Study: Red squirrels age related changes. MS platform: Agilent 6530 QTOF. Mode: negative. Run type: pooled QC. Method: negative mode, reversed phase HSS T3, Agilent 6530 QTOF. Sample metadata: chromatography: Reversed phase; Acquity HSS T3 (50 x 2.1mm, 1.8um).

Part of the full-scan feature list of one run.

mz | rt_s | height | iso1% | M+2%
499.379 | 1392 | 1.4e4 | 29 | -
293.179 | 1392 | 2.7e4 | 16 | 6
325.184 | 1392 | 1.1e4 | - | -
421.227 | 1393 | 9.4e4 | 21 | 8
694.485 | 1393 | 7.5e4 | 51 | 17
456.219 | 1393 | 3.0e4 | 40 | 11
412.193 | 1393 | 1.4e4 | - | -
708.463 | 1393 | 1.1e4 | 54 | 22
283.265 | 1393 | 4.7e5 | 19 | 2
329.269 | 1393 | 1.9e4 | 21 | -
932.751 | 1393 | 1.0e4 | 75 | 35
351.252 | 1394 | 5.1e4 | 20 | 3
650.459 | 1394 | 3.8e4 | 60 | 18
589.517 | 1394 | 3.0e4 | 39 | -
319.241 | 1394 | 2.5e4 | 20 | 42
657.504 | 1394 | 1.7e4 | 40 | -
419.239 | 1394 | 1.4e4 | 27 | -
341.224 | 1394 | 1.3e4 | 24 | 32
383.190 | 1394 | 5.4e4 | 34 | 10
402.164 | 1394 | 5.1e4 | 29 | 37
431.196 | 1396 | 1.1e4 | 30 | -
309.280 | 1399 | 1.2e5 | 21 | -
624.425 | 1399 | 3.5e4 | 36 | 7
482.234 | 1399 | 1.6e4 | 34 | 15
457.216 | 1399 | 1.1e4 | - | -
377.268 | 1399 | 9.8e3 | 29 | 17
311.293 | 1399 | 1.2e4 | 19 | -
297.280 | 1403 | 2.3e4 | 21 | -
619.289 | 1408 | 1.2e4 | - | -
595.290 | 1408 | 1.1e4 | 34 | 9
311.296 | 1420 | 5.5e4 | 22 | 3
719.535 | 1420 | 2.7e4 | 43 | 11
484.250 | 1420 | 1.9e4 | 38 | 10
652.456 | 1423 | 2.7e4 | 34 | 8
337.311 | 1424 | 1.1e4 | 26 | -
557.458 | 1425 | 1.0e4 | 39 | 9
745.552 | 1426 | 6.4e4 | 44 | 11
735.521 | 1426 | 1.1e4 | 43 | 42
813.535 | 1426 | 1.1e4 | 53 | -
822.530 | 1427 | 2.2e4 | 54 | 16
765.576 | 1428 | 1.5e4 | 48 | 17
733.551 | 1432 | 7.2e4 | 43 | 11
723.522 | 1432 | 1.3e4 | 44 | 44
801.538 | 1432 | 1.2e4 | 50 | 17
119.036 | 1432 | 2.9e4 | 6 | -
955.972 | 1432 | 1.7e4 | 21 | 33
982.991 | 1432 | 1.0e4 | 23 | -
966.001 | 1434 | 2.2e4 | 24 | 5
421.227 | 1435 | 6.1e4 | 22 | 8
325.184 | 1435 | 4.8e4 | 21 | 7
581.367 | 1435 | 5.1e5 | 32 | 41
305.179 | 1436 | 7.2e4 | 16 | 7
591.394 | 1436 | 3.8e4 | 32 | 12
848.545 | 1436 | 2.2e4 | 53 | 15
774.530 | 1437 | 1.4e4 | 49 | 19
217.952 | 1437 | 2.0e4 | - | -
744.564 | 1437 | 1.6e4 | 49 | 15
824.547 | 1439 | 1.7e5 | 49 | 14
892.533 | 1439 | 2.4e4 | 51 | 15
814.517 | 1440 | 1.9e4 | 48 | 47
659.513 | 1445 | 2.0e4 | 40 | 10
747.568 | 1445 | 3.3e5 | 45 | 11
737.538 | 1445 | 3.0e4 | 45 | 40
815.553 | 1446 | 2.3e4 | 47 | -
874.560 | 1447 | 1.7e4 | 57 | 17
812.545 | 1448 | 1.3e4 | 51 | -
600.521 | 1449 | 1.9e4 | 38 | -
850.562 | 1449 | 1.4e5 | 50 | 15
918.548 | 1449 | 1.4e4 | 54 | 18
840.533 | 1449 | 1.3e4 | 50 | 45
788.545 | 1450 | 1.7e4 | 51 | -
762.510 | 1451 | 4.5e4 | 44 | 12
339.328 | 1452 | 9.4e4 | 23 | 3
468.256 | 1452 | 1.0e4 | 38 | 11
800.547 | 1452 | 1.6e5 | 46 | 12
407.315 | 1452 | 1.7e4 | 25 | -
738.510 | 1453 | 1.3e5 | 45 | 12
712.493 | 1453 | 2.5e4 | 42 | 11
790.520 | 1453 | 1.1e4 | 46 | 44
773.581 | 1455 | 1.1e4 | 48 | 13
868.534 | 1455 | 1.0e4 | 47 | 16
894.548 | 1457 | 1.4e4 | 51 | 19
776.546 | 1457 | 1.2e4 | 49 | 16
749.582 | 1458 | 2.2e4 | 43 | 15
850.563 | 1460 | 1.2e5 | 50 | -
840.534 | 1460 | 1.0e4 | 50 | 51
762.511 | 1461 | 8.1e4 | 46 | -
876.576 | 1461 | 1.5e4 | 56 | 19
761.582 | 1461 | 1.1e4 | - | -
852.573 | 1462 | 3.2e4 | 43 | 14
770.513 | 1462 | 1.5e4 | 50 | -
826.563 | 1464 | 3.6e5 | 50 | 14
816.533 | 1464 | 1.9e4 | 47 | 41
738.510 | 1466 | 2.6e5 | 44 | 11
746.514 | 1466 | 6.8e4 | 47 | 12
734.513 | 1467 | 1.7e4 | 50 | 14
802.564 | 1467 | 4.4e5 | 46 | 12
714.511 | 1468 | 2.9e5 | 42 | 10
788.526 | 1469 | 1.2e5 | 49 | 13
582.512 | 1469 | 7.6e4 | 38 | 8
792.534 | 1469 | 2.2e4 | 47 | 40
696.499 | 1469 | 2.0e4 | 47 | 13
722.515 | 1469 | 1.6e4 | 42 | 13
852.578 | 1472 | 1.7e5 | 50 | 15
842.548 | 1472 | 1.3e4 | 50 | 43
764.526 | 1474 | 3.0e5 | 46 | 12
828.579 | 1475 | 2.8e5 | 49 | 14
740.527 | 1476 | 3.8e5 | 45 | 12
896.564 | 1478 | 1.1e4 | 53 | -
687.545 | 1480 | 3.3e4 | 43 | 11
746.515 | 1480 | 1.5e5 | 46 | -
775.598 | 1480 | 6.8e4 | - | -
776.570 | 1480 | 4.3e4 | - | -
515.278 | 1480 | 2.2e4 | - | -
608.526 | 1480 | 1.5e4 | 47 | 11
814.538 | 1480 | 1.2e4 | 58 | -
778.543 | 1480 | 1.1e4 | 43 | -
852.578 | 1481 | 8.7e4 | 52 | -
325.184 | 1481 | 4.0e4 | 24 | 7
734.514 | 1481 | 1.5e4 | 50 | -
112.986 | 1481 | 7.1e4 | 3 | 1
728.525 | 1481 | 3.1e4 | 46 | 14
810.566 | 1481 | 2.5e4 | 52 | -
465.305 | 1481 | 2.3e4 | 31 | 11
818.551 | 1481 | 1.7e4 | - | -
833.521 | 1481 | 1.6e4 | 50 | -
485.274 | 1481 | 1.4e4 | - | -
768.552 | 1481 | 1.2e4 | 45 | 18
116.928 | 1481 | 1.1e4 | 13 | -
883.536 | 1481 | 1.0e4 | 65 | 26
764.526 | 1482 | 4.3e5 | 46 | 13
657.475 | 1482 | 2.0e4 | 43 | -
736.527 | 1482 | 1.0e4 | 44 | 38
832.526 | 1482 | 1.0e4 | - | -
710.514 | 1482 | 5.6e4 | 43 | 17
878.592 | 1482 | 3.1e4 | 55 | 18
144.923 | 1482 | 2.7e4 | - | -
722.515 | 1483 | 8.1e5 | 46 | 17
584.527 | 1483 | 8.4e4 | 37 | 8
790.534 | 1483 | 5.7e4 | 48 | 18
100.934 | 1483 | 5.5e4 | 13 | -
840.576 | 1483 | 5.3e4 | 49 | -
574.498 | 1483 | 1.7e4 | 39 | 39
752.525 | 1483 | 7.5e4 | 48 | 15
130.944 | 1483 | 6.2e4 | 13 | 4
514.276 | 1483 | 5.4e4 | - | -
774.538 | 1484 | 9.8e3 | - | -
778.559 | 1484 | 2.6e4 | 46 | -
628.553 | 1485 | 1.2e4 | 42 | 11
854.592 | 1486 | 4.1e4 | 51 | 16
816.577 | 1486 | 7.4e4 | 46 | -
772.530 | 1486 | 6.4e4 | 49 | -
698.513 | 1487 | 2.8e4 | 44 | 13
728.524 | 1488 | 2.8e4 | 46 | 13
828.578 | 1489 | 2.1e5 | 49 | 14
740.525 | 1490 | 1.3e5 | 44 | 12
812.581 | 1490 | 1.1e4 | 60 | 18
790.542 | 1492 | 2.8e4 | 50 | 19
748.531 | 1492 | 2.1e5 | 47 | 12
724.530 | 1492 | 4.4e4 | 44 | 13
760.530 | 1492 | 2.1e4 | 48 | 14
804.579 | 1494 | 3.0e5 | 48 | 13
774.546 | 1494 | 3.3e4 | 47 | 15
794.549 | 1494 | 2.2e4 | 46 | 43
716.526 | 1494 | 6.3e4 | 41 | 11
700.530 | 1494 | 2.8e4 | 41 | 11
367.359 | 1495 | 4.7e4 | 25 | 4
435.346 | 1495 | 1.7e4 | 26 | 4
872.564 | 1495 | 1.3e4 | 50 | 16
496.287 | 1495 | 1.2e4 | 37 | 11
736.529 | 1498 | 2.0e4 | 50 | -
838.597 | 1498 | 3.1e4 | 51 | 15
878.592 | 1499 | 9.4e4 | 53 | 18
217.952 | 1499 | 1.0e4 | 21 | -
790.541 | 1501 | 9.4e4 | 48 | 15
750.545 | 1501 | 4.5e4 | 46 | 12
748.530 | 1502 | 2.8e4 | 45 | -
844.565 | 1503 | 1.5e4 | 48 | 45
774.546 | 1503 | 1.1e4 | 51 | -
854.595 | 1503 | 2.7e5 | 54 | 15
726.545 | 1503 | 2.8e4 | 46 | 12
659.490 | 1503 | 1.3e4 | 46 | 13
736.529 | 1505 | 1.9e4 | 41 | -
766.541 | 1506 | 7.0e5 | 48 | 12
738.543 | 1507 | 1.0e4 | 50 | -
830.593 | 1508 | 2.4e5 | - | -
832.598 | 1508 | 3.3e4 | - | -
742.541 | 1510 | 8.2e5 | 46 | 12
831.596 | 1510 | 1.2e5 | - | -
820.566 | 1511 | 1.6e4 | 49 | 47
724.530 | 1511 | 1.2e5 | 46 | 13
750.545 | 1511 | 1.4e4 | 49 | 14
774.544 | 1512 | 1.1e4 | 52 | -
610.542 | 1512 | 3.0e4 | 41 | 9
898.579 | 1513 | 1.2e4 | 52 | 18
880.607 | 1514 | 1.6e4 | 52 | 30
818.591 | 1517 | 2.3e4 | 49 | -
129.936 | 1518 | 9.8e3 | - | -
173.929 | 1518 | 1.2e4 | - | -
217.952 | 1519 | 1.5e4 | - | -
814.596 | 1520 | 1.0e4 | 53 | 18
726.545 | 1522 | 4.0e4 | 44 | 12
868.607 | 1522 | 1.0e4 | 54 | 21
774.545 | 1523 | 6.3e4 | 48 | -
790.596 | 1523 | 1.1e4 | 52 | -
803.629 | 1525 | 2.3e4 | 51 | 14
846.583 | 1525 | 1.1e4 | 53 | 51
856.609 | 1526 | 1.0e5 | - | -
768.556 | 1526 | 1.7e4 | 47 | 15
880.609 | 1527 | 3.4e4 | 52 | 18
792.556 | 1527 | 2.0e4 | 53 | 17
857.612 | 1529 | 5.1e4 | 32 | -
750.546 | 1529 | 2.1e5 | 47 | 13
924.594 | 1529 | 1.1e4 | 51 | -
868.607 | 1531 | 1.3e4 | 53 | -
806.592 | 1532 | 1.6e4 | 48 | -
776.560 | 1533 | 3.3e4 | 49 | 15
726.545 | 1534 | 4.8e4 | 47 | 14
656.583 | 1534 | 1.4e4 | 47 | 11
646.554 | 1535 | 1.3e4 | 40 | 41
844.606 | 1535 | 3.1e4 | 51 | 23
840.613 | 1539 | 3.2e4 | 51 | 15
752.562 | 1542 | 2.2e5 | 47 | 12
832.609 | 1543 | 1.5e5 | 48 | 14
822.578 | 1543 | 1.5e4 | 47 | 47
816.612 | 1544 | 1.8e4 | 48 | 15
744.555 | 1544 | 5.3e4 | 42 | 12
728.561 | 1545 | 1.4e5 | 46 | 12
900.595 | 1546 | 1.3e4 | 55 | 22
173.929 | 1546 | 1.1e4 | - | -
855.658 | 1549 | 1.2e4 | 55 | 19
858.624 | 1560 | 3.6e4 | 51 | 18
882.624 | 1561 | 1.3e4 | 58 | 18
628.545 | 1571 | 2.3e4 | 43 | 39
724.519 | 1571 | 1.8e4 | 52 | 20
638.574 | 1571 | 1.2e4 | 44 | 11
653.492 | 1572 | 1.3e4 | 44 | 43
831.660 | 1589 | 2.8e4 | 54 | 15
857.676 | 1597 | 2.5e4 | 56 | 18
770.562 | 1603 | 2.8e4 | 57 | 21
599.321 | 1615 | 1.3e4 | - | -
119.036 | 1620 | 1.3e4 | 9 | -
473.283 | 1624 | 1.8e4 | 30 | 6
845.676 | 1630 | 1.4e4 | 50 | 17
859.535 | 1642 | 1.5e4 | 52 | -
784.578 | 1648 | 1.1e4 | 63 | 24
752.551 | 1655 | 2.5e4 | 53 | 20
656.576 | 1655 | 1.5e4 | 45 | 43
778.566 | 1667 | 1.1e4 | 57 | 21
859.691 | 1678 | 1.5e4 | 54 | -
798.592 | 1701 | 1.2e4 | 60 | 24
766.566 | 1709 | 1.6e4 | 58 | 21
684.607 | 1774 | 1.7e4 | 49 | 42
780.582 | 1774 | 2.7e4 | 54 | 18
